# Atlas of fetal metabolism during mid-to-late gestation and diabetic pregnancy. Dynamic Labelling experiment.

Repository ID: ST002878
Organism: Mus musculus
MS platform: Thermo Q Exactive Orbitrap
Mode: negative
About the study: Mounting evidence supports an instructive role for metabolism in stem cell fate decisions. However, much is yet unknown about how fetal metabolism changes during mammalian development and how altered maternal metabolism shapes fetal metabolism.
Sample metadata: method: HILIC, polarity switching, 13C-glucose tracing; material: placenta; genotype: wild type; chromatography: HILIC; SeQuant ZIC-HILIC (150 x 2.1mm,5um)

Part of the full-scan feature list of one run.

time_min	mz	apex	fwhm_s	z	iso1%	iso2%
25.99	173.1166	1.3e4	45	-	-	-
25.99	184.1077	1.1e4	25	-	-	-
26.05	315.0533	1.2e4	42	-	-	-
26.05	103.4113	1.2e4	100	-	-	-
26.05	909.0291	1.1e4	31	-	-	-
26.05	131.0697	1.1e4	14	-	-	-
26.05	169.1217	1.1e4	25	-	-	-
26.11	162.9513	3.5e4	80	-	-	-
26.11	228.9457	1.8e4	42	-	-	-
26.11	351.1908	1.3e4	61	-	-	-
26.11	562.7958	1.2e4	24	-	-	-
26.11	293.8973	9.9e3	42	-	-	-
26.17	82.9731	5.6e4	55	-	-	-
26.17	262.1438	1.0e4	52	-	-	-
26.17	193.0490	1.0e4	31	-	-	-
26.22	91.6372	1.9e4	14	-	-	-
26.22	136.9897	1.0e4	41	-	-	-
26.28	155.0890	1.2e4	24	-	-	-
26.28	352.8605	1.1e4	41	-	-	-
26.28	215.0913	1.0e4	31	-	-	-
26.34	294.9197	1.9e4	68	-	-	-
26.34	661.4454	1.4e4	24	-	-	-
26.34	142.9222	1.1e4	41	-	-	-
26.34	735.8646	1.0e4	54	-	-	-
26.39	188.9287	3.0e4	52	-	-	-
26.39	101.9793	1.4e4	76	-	-	-
26.45	792.7375	1.6e4	107	-	-	-
26.45	951.6832	1.5e4	37	-	-	-
26.45	169.1216	1.1e4	17	-	-	-
26.45	375.8672	1.1e4	61	-	-	-
26.45	720.7623	1.1e4	79	-	-	-
26.45	637.2893	9.7e3	51	-	-	-
26.51	345.8991	1.4e4	27	-	-	-
26.56	334.9154	2.1e4	86	-	-	-
26.56	825.0558	1.8e4	51	3	91	-
26.62	187.0599	1.2e4	41	-	-	-
26.62	125.0591	9.7e3	27	-	-	-
26.73	122.9612	3.4e4	110	-	-	-
26.73	127.0384	1.3e4	61	-	-	-
26.73	111.0547	9.9e3	65	-	-	-
26.73	223.1325	9.4e3	27	-	-	-
26.79	236.9468	1.6e4	41	-	-	-
26.79	103.4113	1.3e4	44	-	-	-
26.79	178.9325	1.1e4	41	-	-	-
26.79	540.8168	9.2e3	27	-	-	-
26.85	951.1826	1.6e4	113	-	-	-
26.85	173.1167	1.1e4	21	-	-	-
26.85	628.7669	1.1e4	14	-	-	-
26.85	378.8841	1.0e4	27	-	-	-
26.90	156.9530	1.4e4	14	-	-	-
26.90	359.8690	1.3e4	31	-	-	-
26.90	165.9716	1.3e4	51	-	-	-
26.90	140.9839	1.1e4	34	-	-	-
26.96	162.9512	4.1e4	71	-	-	-
26.96	188.9287	3.7e4	62	-	-	-
26.96	180.9245	1.3e4	37	-	-	-
26.96	96.9833	1.3e4	31	-	-	-
26.96	191.1059	1.0e4	85	-	-	-
27.02	122.9617	3.0e4	72	-	-	-
27.08	640.7771	1.9e4	24	-	-	-
27.08	838.7199	1.2e4	44	-	-	-
27.08	100.9243	1.2e4	35	-	-	-
27.08	185.9630	1.1e4	24	-	-	-
27.08	392.8529	1.0e4	27	-	-	-
27.08	83.7238	9.1e3	24	-	-	-
27.13	171.9549	1.1e4	24	-	-	-
27.13	315.0535	9.8e3	51	-	-	-
27.18	334.9153	2.2e4	44	-	-	-
27.18	91.6372	1.9e4	37	-	-	-
27.18	825.3903	1.6e4	31	-	-	-
27.18	803.0647	1.5e4	34	-	-	-
27.18	461.1576	1.3e4	85	-	-	-
27.18	186.9705	1.2e4	48	-	-	-
27.18	735.8647	1.2e4	48	-	-	-
27.18	355.8712	1.1e4	41	-	-	-
27.25	838.3864	1.7e4	85	-	-	-
27.25	206.9581	1.6e4	48	-	-	-
27.30	100.9875	1.4e4	161	-	-	-
27.30	175.0608	1.2e4	85	-	-	-
27.41	789.7345	1.8e4	102	-	-	-
27.47	82.9731	7.1e4	102	-	-	-
27.47	653.7894	1.5e4	168	-	-	-
27.47	189.0762	1.3e4	24	-	-	-
27.47	235.1799	1.1e4	20	-	-	-
27.53	173.0443	1.3e4	137	-	-	-
27.53	720.7634	1.2e4	24	-	-	-
27.58	909.0294	1.4e4	34	-	-	-
27.58	381.0249	1.3e4	47	-	-	-
27.58	661.4454	1.0e4	34	-	-	-
27.64	173.1167	1.1e4	34	-	-	-
27.64	129.0177	1.1e4	21	-	-	-
27.75	187.0600	1.3e4	37	-	-	-
27.75	253.2160	1.2e4	58	-	-	-
